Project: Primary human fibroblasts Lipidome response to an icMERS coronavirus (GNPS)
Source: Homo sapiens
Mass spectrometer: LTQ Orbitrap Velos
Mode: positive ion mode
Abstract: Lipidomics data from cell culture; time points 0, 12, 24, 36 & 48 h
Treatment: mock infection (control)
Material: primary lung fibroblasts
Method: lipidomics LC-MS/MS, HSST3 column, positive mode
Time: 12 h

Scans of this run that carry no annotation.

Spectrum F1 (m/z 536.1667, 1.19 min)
147.0657 = 2 / 149.0449 = 49 / 167.0555 = 17 / 221.0843 = 10 / 223.0635 = 10 / 225.0431 = 3 / 239.0948 = 7 / 281.0513 = 58 / 299.0619 = 100 / 326.9658 = 5 / 341.0179 = 8 / 344.9764 = 20 / 355.0705 = 2 / 359.0287 = 17 / 415.0367 = 43 / 503.1070 = 3

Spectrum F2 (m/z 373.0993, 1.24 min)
101.0604 = 3 / 109.8700 = 3 / 152.9953 = 4 / 187.0959 = 7 / 191.9696 = 3 / 208.0615 = 3 / 223.0668 = 4 / 268.9961 = 14 / 285.0106 = 24 / 286.0109 = 15 / 287.0071 = 100 / 301.0598 = 5 / 357.0675 = 81

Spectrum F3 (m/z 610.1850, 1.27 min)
149.0449 = 16 / 167.0555 = 4 / 221.0843 = 25 / 225.0430 = 2 / 239.0949 = 15 / 266.9987 = 3 / 281.0513 = 12 / 285.0098 = 28 / 299.0618 = 21 / 344.9766 = 5 / 355.0700 = 100 / 400.9850 = 10 / 415.0366 = 10 / 418.9957 = 7 / 489.0563 = 2

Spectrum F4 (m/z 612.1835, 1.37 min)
149.0450 = 72 / 151.0414 = 14 / 167.0555 = 25 / 221.0844 = 56 / 222.0849 = 14 / 223.0809 = 22 / 239.0948 = 42 / 241.0923 = 18 / 281.0515 = 26 / 283.0485 = 19 / 285.0098 = 100 / 286.0102 = 36 / 287.0069 = 77 / 299.0620 = 42 / 300.0621 = 21 / 301.0591 = 36 / 346.9753 = 16 / 355.0702 = 56 / 356.0707 = 31 / 357.0678 = 95 / 402.9827 = 27 / 420.9926 = 22

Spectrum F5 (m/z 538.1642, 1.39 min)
149.0449 = 81 / 150.0437 = 12 / 151.0416 = 22 / 167.0554 = 27 / 221.0844 = 10 / 223.0653 = 12 / 225.0587 = 10 / 239.0952 = 7 / 281.0512 = 49 / 282.0519 = 20 / 283.0484 = 54 / 299.0618 = 85 / 300.0626 = 39 / 301.0589 = 100 / 343.0164 = 10 / 344.9759 = 11 / 345.9764 = 7 / 346.9740 = 31 / 361.0256 = 24 / 415.0358 = 8 / 416.0359 = 11 / 417.0349 = 79

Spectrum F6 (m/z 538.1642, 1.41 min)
281.0675 = 8 / 282.0713 = 4 / 283.0486 = 13 / 504.5512 = 4 / 505.2071 = 33 / 520.4963 = 6 / 521.1862 = 100

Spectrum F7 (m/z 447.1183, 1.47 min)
128.9790 = 4 / 149.0449 = 43 / 150.0435 = 7 / 151.0419 = 15 / 167.0555 = 13 / 169.0456 = 5 / 208.0785 = 4 / 225.0435 = 9 / 227.0428 = 5 / 326.9847 = 7 / 333.2462 = 5 / 341.0182 = 6 / 342.0145 = 11 / 343.0154 = 51 / 344.9942 = 6 / 359.0294 = 13 / 360.0298 = 15 / 361.0260 = 100

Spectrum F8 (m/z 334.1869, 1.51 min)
97.0649 = 21 / 101.0283 = 34 / 115.0854 = 32 / 141.1850 = 16 / 149.0896 = 28 / 153.0882 = 27 / 157.1481 = 14 / 167.1123 = 13 / 169.0993 = 31 / 171.0840 = 67 / 204.2523 = 14 / 231.0925 = 16 / 239.1630 = 14 / 271.2237 = 27 / 272.0957 = 13 / 274.2053 = 19 / 288.1849 = 15 / 290.9627 = 23 / 299.0568 = 37 / 316.2094 = 52 / 317.1808 = 100 / 319.3023 = 15

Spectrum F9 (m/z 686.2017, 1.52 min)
149.0449 = 91 / 167.0555 = 26 / 221.0842 = 56 / 223.0791 = 21 / 225.0429 = 62 / 226.0437 = 16 / 227.0388 = 18 / 239.0945 = 28 / 281.0515 = 15 / 285.0095 = 45 / 286.0094 = 16 / 287.0060 = 25 / 299.0615 = 29 / 301.0572 = 17 / 341.0170 = 50 / 342.0166 = 21 / 343.0161 = 42 / 355.0710 = 27 / 357.0677 = 38 / 359.0286 = 89 / 360.0294 = 51 / 361.0257 = 100

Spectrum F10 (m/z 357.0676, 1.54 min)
266.9995 = 1 / 268.9957 = 4 / 270.9748 = 2 / 285.0096 = 10 / 286.0097 = 10 / 287.0067 = 37 / 341.0393 = 1 / 357.0676 = 100

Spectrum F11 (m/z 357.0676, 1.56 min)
115.0585 = 12 / 133.0645 = 14 / 209.1635 = 8 / 214.8836 = 5 / 225.1416 = 6 / 227.2172 = 8 / 245.1750 = 31 / 265.0806 = 5 / 267.0302 = 24 / 268.0500 = 25 / 269.0513 = 100 / 269.7316 = 10 / 271.1180 = 5 / 287.1450 = 18 / 297.2321 = 19 / 311.3352 = 6 / 312.3328 = 5 / 315.2368 = 6 / 321.2945 = 16 / 339.2765 = 41 / 340.1678 = 17 / 341.1436 = 12

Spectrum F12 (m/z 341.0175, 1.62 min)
111.0439 = 3 / 113.9449 = 1 / 122.0825 = 1 / 129.0539 = 2 / 161.9492 = 1 / 183.0624 = 3 / 189.1109 = 2 / 209.0779 = 7 / 221.9232 = 2 / 250.2048 = 1 / 252.3032 = 1 / 274.7729 = 1 / 310.9607 = 2 / 324.9868 = 41 / 326.9607 = 2 / 341.0175 = 100

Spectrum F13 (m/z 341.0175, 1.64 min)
169.1493 = 4 / 176.9908 = 5 / 182.9123 = 4 / 193.1272 = 5 / 197.1458 = 6 / 207.1298 = 5 / 209.1327 = 17 / 211.1342 = 4 / 229.0909 = 9 / 263.1967 = 4 / 267.0383 = 8 / 279.2060 = 8 / 281.1819 = 22 / 283.1357 = 7 / 289.2820 = 4 / 295.2313 = 8 / 297.0329 = 16 / 305.2348 = 7 / 310.8097 = 4 / 323.1792 = 100 / 325.0843 = 20 / 326.0069 = 13

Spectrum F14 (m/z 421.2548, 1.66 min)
209.1675 = 8 / 221.9825 = 8 / 223.1920 = 8 / 227.1240 = 7 / 237.1258 = 11 / 263.1487 = 11 / 290.1807 = 8 / 303.2348 = 9 / 309.1737 = 13 / 319.2399 = 15 / 330.1848 = 10 / 334.2637 = 11 / 335.1913 = 13 / 358.2551 = 14 / 361.0301 = 30 / 363.2070 = 32 / 376.7130 = 25 / 377.7932 = 17 / 380.1854 = 12 / 386.3814 = 15 / 403.2902 = 100 / 404.2655 = 60

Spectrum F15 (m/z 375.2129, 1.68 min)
213.0945 = 3 / 243.1775 = 2 / 261.1180 = 3 / 265.1064 = 2 / 287.2175 = 6 / 289.1809 = 2 / 297.3011 = 6 / 299.1150 = 2 / 301.0484 = 5 / 312.1895 = 4 / 315.1612 = 23 / 316.1011 = 3 / 317.2215 = 6 / 330.3394 = 6 / 331.2294 = 9 / 331.9666 = 4 / 333.2570 = 3 / 339.2176 = 2 / 340.2680 = 7 / 357.1883 = 38 / 358.2387 = 34 / 359.1475 = 100

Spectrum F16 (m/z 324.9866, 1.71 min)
123.1087 = 9 / 137.0477 = 4 / 152.0607 = 5 / 193.2041 = 3 / 195.0902 = 5 / 197.2212 = 7 / 214.9855 = 3 / 233.1557 = 4 / 237.1364 = 5 / 250.1415 = 9 / 263.1471 = 6 / 265.2143 = 21 / 267.2394 = 10 / 271.2739 = 8 / 281.1573 = 12 / 283.2612 = 3 / 288.2503 = 10 / 289.2624 = 17 / 289.9846 = 5 / 306.2448 = 14 / 307.3052 = 100 / 308.3746 = 6

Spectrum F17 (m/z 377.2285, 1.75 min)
169.1498 = 6 / 175.1078 = 7 / 261.1095 = 5 / 265.0935 = 12 / 266.9641 = 6 / 271.1366 = 7 / 273.1557 = 9 / 277.2029 = 5 / 279.1836 = 7 / 315.2296 = 10 / 317.0449 = 26 / 319.0085 = 10 / 333.1638 = 13 / 334.0657 = 5 / 335.1766 = 5 / 341.2771 = 5 / 342.3361 = 6 / 348.1057 = 8 / 359.1257 = 100 / 359.9986 = 39 / 361.0876 = 7 / 368.9409 = 6

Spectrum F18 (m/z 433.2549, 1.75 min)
98.9844 = 100 / 208.9531 = 19 / 210.9503 = 26 / 212.9479 = 3 / 320.9197 = 4 / 322.9148 = 3 / 363.0247 = 3

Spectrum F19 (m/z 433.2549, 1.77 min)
98.9550 = 3 / 208.9726 = 7 / 211.0327 = 14 / 212.9790 = 2 / 293.1628 = 3 / 318.9404 = 12 / 320.0486 = 6 / 320.9418 = 100 / 322.0267 = 11 / 322.9848 = 75 / 323.9137 = 6 / 343.0342 = 7 / 344.0013 = 2 / 345.0729 = 18 / 373.0646 = 5 / 375.3242 = 4 / 397.1632 = 5 / 398.3005 = 2 / 415.1347 = 21 / 416.3032 = 12 / 424.8913 = 2 / 428.8795 = 5

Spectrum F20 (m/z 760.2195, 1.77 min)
149.0449 = 56 / 221.0841 = 30 / 225.0431 = 21 / 239.0959 = 21 / 281.0516 = 55 / 282.0511 = 26 / 283.0487 = 32 / 299.0621 = 100 / 300.0632 = 36 / 301.0595 = 43 / 341.0192 = 21 / 355.0705 = 32 / 356.0705 = 19 / 357.0683 = 28 / 359.0287 = 43 / 360.0292 = 23 / 361.0257 = 37 / 415.0365 = 23 / 416.0382 = 21 / 417.0349 = 56 / 429.0892 = 22 / 431.0864 = 25

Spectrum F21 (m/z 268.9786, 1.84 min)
95.1022 = 4 / 123.1005 = 10 / 129.0261 = 2 / 141.1269 = 2 / 165.1869 = 2 / 169.0798 = 8 / 177.0703 = 2 / 181.1319 = 4 / 191.1845 = 3 / 195.2387 = 5 / 209.1441 = 10 / 211.1320 = 10 / 213.1341 = 3 / 221.1585 = 2 / 223.0954 = 17 / 225.1072 = 4 / 233.2109 = 19 / 241.2827 = 2 / 250.2064 = 2 / 251.1237 = 100 / 252.1140 = 5

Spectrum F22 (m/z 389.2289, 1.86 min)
133.1459 = 8 / 169.1913 = 8 / 255.2570 = 8 / 257.1336 = 9 / 277.0938 = 7 / 279.2812 = 7 / 304.9617 = 18 / 312.2256 = 12 / 326.3552 = 10 / 327.0352 = 10 / 328.3485 = 10 / 329.1643 = 44 / 331.0726 = 25 / 336.1855 = 10 / 343.3436 = 7 / 344.2914 = 15 / 345.1326 = 9 / 346.0625 = 18 / 353.3253 = 9 / 354.2417 = 10 / 371.1860 = 100 / 372.1530 = 62

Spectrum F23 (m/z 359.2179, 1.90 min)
139.0166 = 11 / 181.1121 = 9 / 198.2017 = 9 / 205.0540 = 11 / 255.1464 = 23 / 259.2144 = 8 / 261.1852 = 18 / 271.0792 = 61 / 272.0800 = 13 / 273.0764 = 30 / 285.1575 = 11 / 290.1540 = 9 / 295.1962 = 9 / 298.9655 = 40 / 301.1643 = 15 / 305.3173 = 9 / 313.9963 = 26 / 315.0586 = 20 / 323.1660 = 31 / 337.7638 = 24 / 341.2047 = 100 / 342.1522 = 41

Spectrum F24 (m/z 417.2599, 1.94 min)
169.2098 = 7 / 235.2766 = 10 / 267.1251 = 12 / 268.1983 = 10 / 269.1823 = 9 / 285.2781 = 7 / 297.2599 = 11 / 319.0513 = 9 / 329.2431 = 36 / 344.9449 = 7 / 354.0861 = 7 / 355.2093 = 15 / 357.0749 = 39 / 358.0992 = 10 / 359.2585 = 11 / 360.0188 = 7 / 372.3316 = 14 / 381.2827 = 17 / 383.1120 = 9 / 390.1933 = 12 / 399.2515 = 100 / 400.1682 = 73

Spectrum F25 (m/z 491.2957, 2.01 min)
122.0954 = 6 / 211.2259 = 9 / 293.1082 = 9 / 331.2956 = 7 / 371.2802 = 8 / 401.2012 = 7 / 403.1859 = 33 / 411.2372 = 6 / 413.9172 = 7 / 417.2524 = 11 / 419.3575 = 8 / 431.2116 = 36 / 433.1979 = 18 / 446.9912 = 25 / 448.0668 = 7 / 449.0643 = 10 / 455.4019 = 12 / 456.2827 = 13 / 461.0828 = 7 / 473.3212 = 100 / 474.3080 = 19 / 481.8403 = 8

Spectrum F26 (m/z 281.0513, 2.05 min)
106.9028 = 1 / 111.1175 = 1 / 123.0801 = 2 / 123.1174 = 2 / 137.0963 = 2 / 165.0890 = 1 / 175.1120 = 1 / 176.1236 = 1 / 193.1214 = 2 / 197.8376 = 1 / 217.1222 = 1 / 230.9113 = 1 / 235.1318 = 3 / 239.1279 = 2 / 245.1547 = 2 / 263.0898 = 3 / 263.1265 = 5 / 263.1626 = 1 / 263.1996 = 2 / 281.0512 = 100

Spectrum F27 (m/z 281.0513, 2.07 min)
125.0958 = 3 / 151.0492 = 3 / 159.1185 = 2 / 163.1616 = 2 / 165.1644 = 4 / 169.1638 = 5 / 185.1204 = 4 / 193.1925 = 4 / 199.1286 = 3 / 210.2398 = 4 / 211.0314 = 3 / 219.2542 = 2 / 221.2170 = 10 / 223.1855 = 10 / 235.1813 = 15 / 237.0379 = 2 / 245.2213 = 10 / 253.2021 = 4 / 262.2696 = 6 / 263.1247 = 100 / 263.9234 = 7

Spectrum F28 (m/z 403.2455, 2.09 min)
136.9869 = 9 / 209.1721 = 8 / 211.2571 = 7 / 227.1277 = 8 / 229.0887 = 11 / 255.2826 = 11 / 271.1808 = 27 / 272.9729 = 9 / 285.1609 = 7 / 305.1783 = 11 / 311.1684 = 11 / 329.2674 = 16 / 332.8735 = 9 / 340.3167 = 14 / 343.2288 = 36 / 345.1664 = 20 / 347.1441 = 8 / 359.3060 = 8 / 359.9395 = 8 / 361.1661 = 12 / 385.2516 = 100 / 386.2280 = 68

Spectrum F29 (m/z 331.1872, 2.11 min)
95.0527 = 6 / 133.0403 = 10 / 169.0924 = 11 / 183.0799 = 7 / 185.2074 = 10 / 195.0572 = 7 / 215.1167 = 8 / 245.9433 = 7 / 253.0713 = 74 / 255.0618 = 60 / 255.9514 = 14 / 267.1587 = 16 / 271.0720 = 30 / 285.1077 = 11 / 286.2810 = 9 / 287.1418 = 12 / 290.1888 = 9 / 295.1228 = 6 / 299.2541 = 7 / 302.9514 = 17 / 313.1089 = 100 / 314.1671 = 51

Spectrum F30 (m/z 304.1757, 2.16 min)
109.0616 = 4 / 111.0961 = 11 / 151.8109 = 3 / 154.1012 = 19 / 169.0135 = 17 / 170.1744 = 5 / 177.0300 = 9 / 183.2267 = 6 / 242.2014 = 19 / 257.2320 = 21 / 258.1949 = 37 / 259.2732 = 22 / 260.2838 = 10 / 262.8952 = 17 / 268.1979 = 9 / 269.2680 = 25 / 272.2056 = 8 / 277.0991 = 6 / 286.2127 = 38 / 287.2282 = 100 / 298.0309 = 9 / 302.2678 = 7

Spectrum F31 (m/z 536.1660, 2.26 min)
147.0657 = 3 / 149.0451 = 58 / 167.0556 = 18 / 221.0845 = 11 / 223.0637 = 8 / 225.0430 = 8 / 239.0950 = 7 / 281.0515 = 57 / 299.0621 = 100 / 326.9659 = 7 / 341.0182 = 7 / 344.9767 = 33 / 355.0698 = 2 / 359.0290 = 13 / 415.0370 = 18

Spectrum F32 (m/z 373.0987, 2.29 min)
91.9170 = 3 / 149.0444 = 5 / 152.9946 = 5 / 187.0963 = 8 / 212.8596 = 3 / 228.8727 = 3 / 267.9962 = 4 / 268.9954 = 8 / 283.0490 = 5 / 285.0097 = 22 / 286.0106 = 16 / 287.0071 = 100 / 299.8634 = 3 / 301.0602 = 6 / 357.0675 = 76

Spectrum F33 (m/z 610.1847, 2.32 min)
149.0450 = 16 / 167.0555 = 5 / 221.0843 = 24 / 225.0428 = 3 / 239.0950 = 15 / 266.9987 = 3 / 281.0514 = 12 / 285.0099 = 27 / 299.0620 = 22 / 344.9768 = 5 / 355.0703 = 100 / 400.9850 = 10 / 415.0370 = 10 / 418.9956 = 7 / 489.0555 = 2

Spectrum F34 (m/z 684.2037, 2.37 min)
149.0449 = 29 / 167.0554 = 8 / 221.0842 = 33 / 223.0634 = 5 / 225.0429 = 29 / 239.0948 = 19 / 266.9997 = 2 / 281.0510 = 10 / 285.0094 = 21 / 295.1032 = 3 / 299.0618 = 17 / 341.0178 = 49 / 355.0700 = 57 / 359.0287 = 100 / 400.9850 = 8 / 415.0374 = 2 / 418.9949 = 8 / 429.0890 = 34 / 475.0031 = 7

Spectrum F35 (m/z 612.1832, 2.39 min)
149.0449 = 23 / 167.0553 = 8 / 221.0841 = 25 / 222.0847 = 9 / 223.0809 = 12 / 239.0948 = 17 / 241.0916 = 7 / 281.0514 = 12 / 282.0521 = 6 / 283.0487 = 7 / 285.0097 = 27 / 286.0099 = 11 / 287.0069 = 21 / 299.0617 = 17 / 300.0632 = 7 / 301.0585 = 16 / 355.0701 = 64 / 356.0709 = 39 / 357.0677 = 100 / 402.9830 = 11 / 417.0339 = 12 / 420.9946 = 10

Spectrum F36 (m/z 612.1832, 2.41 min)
221.1392 = 5 / 223.1408 = 3 / 281.0255 = 5 / 282.1136 = 3 / 283.0948 = 5 / 355.1010 = 60 / 356.1010 = 36 / 357.0894 = 100 / 371.2474 = 3 / 373.1620 = 6 / 579.1956 = 10 / 594.4052 = 3 / 595.3117 = 8

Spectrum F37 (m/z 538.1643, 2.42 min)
149.0449 = 100 / 150.0438 = 13 / 151.0416 = 26 / 167.0553 = 30 / 169.0520 = 8 / 221.0845 = 12 / 223.0654 = 10 / 225.0441 = 9 / 281.0513 = 48 / 282.0519 = 20 / 283.0485 = 56 / 299.0617 = 89 / 300.0623 = 42 / 301.0587 = 94 / 328.9636 = 8 / 343.0160 = 9 / 344.9762 = 16 / 345.9753 = 10 / 346.9744 = 41 / 359.0276 = 8 / 361.0259 = 17 / 417.0346 = 32

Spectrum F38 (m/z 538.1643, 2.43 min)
281.0525 = 9 / 282.0720 = 4 / 283.0515 = 11 / 505.1146 = 42 / 521.1273 = 100 / 522.0609 = 3

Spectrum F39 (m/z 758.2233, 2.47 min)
149.0450 = 42 / 167.0556 = 13 / 221.0842 = 29 / 223.0631 = 2 / 225.0430 = 21 / 239.0948 = 20 / 281.0514 = 51 / 285.0103 = 5 / 295.1028 = 6 / 299.0619 = 100 / 341.0181 = 27 / 344.9765 = 7 / 355.0702 = 45 / 359.0288 = 59 / 415.0366 = 50 / 429.0890 = 32 / 475.0037 = 5 / 503.1081 = 15

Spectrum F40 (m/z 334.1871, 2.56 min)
97.0910 = 17 / 101.1347 = 25 / 109.1312 = 6 / 111.1067 = 16 / 113.1090 = 11 / 115.1222 = 14 / 157.0635 = 9 / 167.1708 = 6 / 169.1556 = 30 / 171.1747 = 9 / 204.2331 = 9 / 217.2071 = 7 / 257.2032 = 6 / 271.2796 = 9 / 277.1903 = 7 / 281.2545 = 7 / 288.3341 = 6 / 290.3422 = 6 / 298.0922 = 6 / 299.1800 = 19 / 316.2242 = 72 / 317.1738 = 100

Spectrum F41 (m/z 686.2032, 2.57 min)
149.0449 = 87 / 167.0557 = 25 / 221.0842 = 52 / 225.0431 = 63 / 226.0435 = 16 / 227.0386 = 20 / 239.0944 = 32 / 281.0522 = 15 / 285.0100 = 35 / 287.0064 = 31 / 299.0616 = 26 / 301.0586 = 16 / 341.0184 = 41 / 342.0190 = 24 / 343.0159 = 37 / 355.0681 = 24 / 356.0685 = 16 / 357.0677 = 22 / 359.0287 = 100 / 360.0289 = 50 / 361.0266 = 91 / 402.9840 = 14

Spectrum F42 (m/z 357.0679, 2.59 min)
127.0549 = 1 / 181.0741 = 1 / 182.0241 = 3 / 198.0520 = 5 / 247.0934 = 1 / 261.0218 = 5 / 262.0248 = 14 / 263.0151 = 7 / 266.9962 = 1 / 268.0005 = 1 / 268.9956 = 3 / 270.9735 = 1 / 285.0095 = 10 / 286.0097 = 12 / 287.0066 = 32 / 296.9875 = 2 / 311.0020 = 2 / 313.1000 = 1 / 323.0166 = 1 / 341.0356 = 1 / 357.0668 = 100

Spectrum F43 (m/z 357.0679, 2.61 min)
113.0203 = 8 / 115.0129 = 7 / 133.0013 = 7 / 181.1083 = 8 / 197.9869 = 31 / 245.0865 = 16 / 257.1290 = 8 / 261.0247 = 12 / 262.0034 = 21 / 263.0428 = 18 / 267.0775 = 23 / 268.0070 = 10 / 268.9909 = 36 / 297.1296 = 7 / 311.2077 = 22 / 313.1789 = 16 / 321.1170 = 13 / 325.1157 = 18 / 338.3084 = 19 / 339.1743 = 100 / 340.2039 = 22 / 347.9390 = 13

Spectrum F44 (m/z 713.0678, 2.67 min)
541.1725 = 6 / 553.5858 = 9 / 581.9927 = 6 / 601.2996 = 8 / 613.4000 = 6 / 623.2123 = 8 / 637.6975 = 8 / 650.4906 = 10 / 651.5132 = 6 / 653.5033 = 10 / 669.4902 = 10 / 676.4933 = 7 / 677.4152 = 13 / 678.4282 = 14 / 681.4014 = 13 / 694.4878 = 29 / 695.5742 = 100 / 696.5502 = 26 / 697.9386 = 7 / 702.3258 = 12 / 703.8264 = 8 / 704.8650 = 9

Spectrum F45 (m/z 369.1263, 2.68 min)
90.0552 = 11 / 91.0544 = 3 / 116.0333 = 3 / 116.0705 = 4 / 160.0428 = 26 / 161.0465 = 18 / 162.0386 = 100 / 176.0706 = 6 / 202.0323 = 4 / 203.0816 = 3 / 208.0965 = 11 / 217.0638 = 5 / 218.0675 = 6 / 219.0591 = 26 / 220.0431 = 4 / 222.0376 = 8 / 234.0585 = 5 / 236.0540 = 7 / 319.0881 = 4 / 327.0780 = 4 / 337.1023 = 35 / 369.1251 = 16

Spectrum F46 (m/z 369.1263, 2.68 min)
114.0133 = 3 / 115.9984 = 2 / 160.0110 = 72 / 161.0033 = 52 / 161.9980 = 100 / 208.0486 = 23 / 209.0672 = 15 / 210.0290 = 5 / 232.0051 = 3 / 233.0309 = 4 / 234.0361 = 6 / 336.0948 = 14 / 337.0953 = 25 / 350.1956 = 2 / 351.1322 = 4

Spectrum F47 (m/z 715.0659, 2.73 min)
429.2597 = 12 / 552.7678 = 8 / 616.5023 = 12 / 632.9081 = 7 / 633.6768 = 8 / 634.4670 = 18 / 651.4445 = 25 / 652.4402 = 17 / 654.4564 = 7 / 661.4375 = 9 / 669.5220 = 26 / 670.4424 = 28 / 671.4834 = 7 / 678.8256 = 11 / 679.6060 = 13 / 680.5786 = 15 / 682.4288 = 10 / 683.2411 = 16 / 696.6763 = 54 / 697.5930 = 100 / 698.5453 = 23 / 706.3448 = 17

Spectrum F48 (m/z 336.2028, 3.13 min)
97.0654 = 24 / 99.0437 = 28 / 119.1056 = 23 / 126.9279 = 19 / 168.9021 = 25 / 172.0344 = 100 / 181.0808 = 24 / 200.2070 = 23 / 204.1379 = 30 / 206.9611 = 27 / 222.1478 = 40 / 243.0771 = 21 / 247.1364 = 29 / 248.1321 = 31 / 254.0730 = 43 / 276.1645 = 49 / 278.1438 = 55 / 304.1463 = 40 / 318.2065 = 49 / 329.3546 = 23

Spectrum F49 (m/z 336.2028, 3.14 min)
123.1245 = 10 / 169.1179 = 15 / 172.1687 = 11 / 205.1559 = 8 / 236.1654 = 11 / 248.2516 = 17 / 249.1898 = 12 / 251.2002 = 17 / 254.1351 = 39 / 255.1133 = 22 / 262.2228 = 14 / 275.3112 = 8 / 276.2058 = 29 / 277.2063 = 17 / 278.1686 = 39 / 292.2720 = 8 / 301.2684 = 19 / 304.2898 = 12 / 318.2729 = 100 / 319.1970 = 69 / 327.2344 = 44 / 328.3297 = 10

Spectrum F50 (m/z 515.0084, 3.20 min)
104.9925 = 35 / 186.9955 = 100 / 268.9989 = 52

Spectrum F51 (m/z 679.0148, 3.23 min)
104.9923 = 37 / 128.9537 = 5 / 186.9952 = 100 / 268.9984 = 71

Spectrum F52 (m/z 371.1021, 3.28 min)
133.0858 = 3 / 149.0448 = 4 / 266.9988 = 12 / 268.9785 = 4 / 281.0512 = 4 / 285.0097 = 100 / 299.0619 = 6 / 339.0381 = 3 / 355.0700 = 61

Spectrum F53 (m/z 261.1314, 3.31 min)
89.0772 = 7 / 149.1973 = 10 / 151.0943 = 10 / 161.1091 = 9 / 163.1511 = 8 / 171.1283 = 8 / 177.0764 = 8 / 184.1063 = 13 / 185.1632 = 5 / 187.1488 = 5 / 191.1047 = 5 / 198.1895 = 6 / 201.0048 = 18 / 203.0588 = 21 / 205.1434 = 12 / 217.1379 = 13 / 225.0529 = 13 / 226.0872 = 31 / 229.1602 = 8 / 233.2665 = 18 / 243.1306 = 100 / 244.1492 = 50

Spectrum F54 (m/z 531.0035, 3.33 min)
255.3001 = 6 / 283.1314 = 13 / 293.8322 = 8 / 323.1989 = 10 / 327.2651 = 7 / 343.2943 = 8 / 407.4550 = 7 / 425.0491 = 10 / 440.4432 = 11 / 443.1763 = 24 / 451.3626 = 9 / 467.1720 = 11 / 468.3530 = 14 / 470.4455 = 7 / 473.2625 = 16 / 487.1768 = 12 / 498.3517 = 15 / 512.3125 = 8 / 513.3707 = 48 / 514.2837 = 38 / 521.9043 = 18 / 523.0275 = 100

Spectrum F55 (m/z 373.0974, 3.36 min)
128.9539 = 4 / 149.0437 = 2 / 268.9954 = 11 / 270.9772 = 3 / 283.0459 = 4 / 285.0096 = 22 / 286.0105 = 12 / 287.0067 = 100 / 301.0602 = 9 / 341.0367 = 3 / 357.0674 = 82

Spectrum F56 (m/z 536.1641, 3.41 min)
147.0658 = 2 / 149.0450 = 49 / 167.0555 = 17 / 221.0843 = 11 / 223.0635 = 10 / 225.0430 = 4 / 239.0948 = 7 / 281.0513 = 59 / 299.0619 = 100 / 326.9659 = 4 / 341.0178 = 8 / 344.9765 = 22 / 355.0702 = 3 / 359.0287 = 16 / 415.0367 = 46 / 503.1075 = 3

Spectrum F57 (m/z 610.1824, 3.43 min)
149.0450 = 46 / 167.0556 = 14 / 221.0843 = 49 / 225.0430 = 7 / 239.0949 = 35 / 266.9991 = 10 / 268.9785 = 3 / 281.0514 = 29 / 285.0099 = 96 / 299.0620 = 49 / 326.9659 = 3 / 339.0375 = 3 / 344.9767 = 17 / 355.0702 = 100 / 359.0287 = 2 / 400.9851 = 25 / 415.0370 = 9 / 418.9958 = 18

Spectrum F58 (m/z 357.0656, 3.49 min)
91.0575 = 2 / 266.9993 = 3 / 267.9985 = 3 / 268.9965 = 8 / 270.9749 = 2 / 285.0096 = 26 / 286.0097 = 28 / 287.0065 = 73 / 341.0365 = 2 / 357.0675 = 100

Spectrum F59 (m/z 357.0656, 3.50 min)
266.9932 = 31 / 267.9775 = 24 / 269.0029 = 100 / 270.0071 = 3 / 285.0449 = 3 / 287.0256 = 8 / 341.0887 = 5

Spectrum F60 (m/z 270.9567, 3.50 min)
141.0237 = 28 / 155.0694 = 14 / 169.1981 = 13 / 187.1967 = 34 / 197.0520 = 52 / 209.1679 = 13 / 211.2034 = 17 / 215.1848 = 12 / 224.2023 = 13 / 225.1821 = 29 / 227.1468 = 25 / 235.2143 = 15 / 243.2537 = 15 / 253.2224 = 100 / 254.1880 = 28
